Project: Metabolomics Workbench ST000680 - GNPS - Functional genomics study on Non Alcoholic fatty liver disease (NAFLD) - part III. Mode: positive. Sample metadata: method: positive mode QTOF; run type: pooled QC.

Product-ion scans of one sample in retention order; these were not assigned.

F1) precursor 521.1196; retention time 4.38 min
59.069 <3.4>
130.151 <3.8>
207.033 <39.5>
223.061 <76.1>
281.049 <100.0>
297.084 <13.5>
299.045 <5.8>
299.060 <13.1>
299.069 <16.5>
460.900 <19.2>
503.110 <7.5>
504.310 <7.5>

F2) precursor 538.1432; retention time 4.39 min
191.000 <2.1>
207.032 <42.8>
223.064 <100.0>
265.018 <2.0>
266.991 <2.6>
281.050 <85.8>
297.080 <12.7>
299.063 <22.1>
326.964 <2.2>
415.042 <5.0>
503.113 <10.9>
521.119 <56.6>
538.144 <53.6>

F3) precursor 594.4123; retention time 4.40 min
59.067 <4.7>
119.084 <28.5>
245.218 <7.6>
263.238 <10.9>
279.231 <31.1>
281.256 <10.2>
316.193 <9.8>
405.366 <8.6>
427.282 <27.7>
439.286 <6.7>
443.311 <5.1>
457.013 <10.8>
495.429 <5.4>
513.470 <9.3>
523.424 <4.2>
523.453 <20.6>
523.471 <7.0>
541.460 <55.3>
559.474 <84.8>
577.366 <23.1>
577.394 <100.0>
577.484 <63.0>

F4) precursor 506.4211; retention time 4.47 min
59.059 <1.2>
88.113 <47.0>
102.131 <1.6>
116.143 <6.6>
321.125 <7.7>
361.314 <1.0>
377.070 <3.1>
377.088 <7.3>
377.199 <3.1>
433.256 <10.1>
446.359 <6.8>
489.309 <37.4>
506.414 <100.0>

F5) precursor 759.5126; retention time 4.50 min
177.125 <6.0>
184.070 <2.4>
184.077 <8.3>
185.074 <1.4>
203.139 <1.1>
219.173 <42.3>
369.183 <2.3>
369.389 <1.1>
429.369 <2.5>
475.384 <1.3>
481.355 <2.2>
504.091 <1.3>
619.411 <2.0>
699.411 <3.7>
699.453 <2.1>
701.481 <2.1>
728.359 <1.6>
741.550 <3.8>
742.434 <1.1>
742.485 <8.9>
742.582 <2.2>
759.506 <100.0>

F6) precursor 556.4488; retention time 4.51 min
88.113 <1.7>
89.069 <2.3>
133.082 <9.9>
177.112 <1.6>
179.177 <4.9>
251.091 <1.9>
371.215 <10.7>
371.232 <18.9>
373.081 <11.9>
496.261 <2.7>
503.441 <11.0>
503.495 <11.0>
539.428 <2.9>
539.456 <14.3>
556.454 <100.0>

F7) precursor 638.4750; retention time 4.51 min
301.140 <41.7>
377.085 <3.9>
534.279 <2.2>
597.393 <2.1>
597.423 <3.3>
621.310 <100.0>
638.478 <13.6>

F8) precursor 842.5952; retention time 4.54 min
184.073 <9.4>
185.075 <0.5>
413.260 <1.8>
414.264 <1.9>
451.380 <2.9>
452.377 <2.7>
783.482 <1.5>
806.554 <1.1>
806.591 <2.1>
806.621 <0.5>
824.499 <0.5>
824.580 <18.6>
824.632 <1.2>
839.912 <0.5>
842.589 <100.0>

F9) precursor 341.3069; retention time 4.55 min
59.060 <10.5>
59.069 <7.0>
91.056 <4.4>
137.129 <5.3>
151.053 <16.8>
152.058 <56.3>
165.072 <17.6>
167.081 <5.9>
214.948 <30.1>
228.096 <62.0>
229.045 <6.9>
240.169 <7.1>
280.941 <61.2>
301.145 <23.8>
305.068 <31.9>
341.309 <100.0>

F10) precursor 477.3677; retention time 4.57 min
59.063 <5.1>
205.041 <2.0>
213.159 <3.4>
215.142 <7.4>
223.053 <12.7>
243.174 <3.4>
271.206 <14.7>
279.114 <19.4>
305.039 <9.3>
335.175 <39.8>
361.095 <30.2>
417.157 <100.0>
477.372 <30.8>

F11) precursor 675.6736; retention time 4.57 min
97.100 <7.1>
184.071 <61.6>
185.072 <11.0>
185.082 <11.0>
186.078 <9.1>
285.165 <13.1>
285.177 <12.8>
321.317 <13.9>
338.344 <100.0>
384.252 <2.0>
397.288 <10.0>
397.305 <4.1>
639.445 <2.6>
658.526 <7.9>
675.671 <26.2>

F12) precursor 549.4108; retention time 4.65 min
133.103 <2.9>
137.092 <2.9>
175.147 <3.3>
197.131 <5.9>
199.149 <1.2>
345.265 <4.7>
377.084 <9.8>
489.247 <57.1>
489.449 <7.4>
532.418 <1.9>
549.416 <100.0>
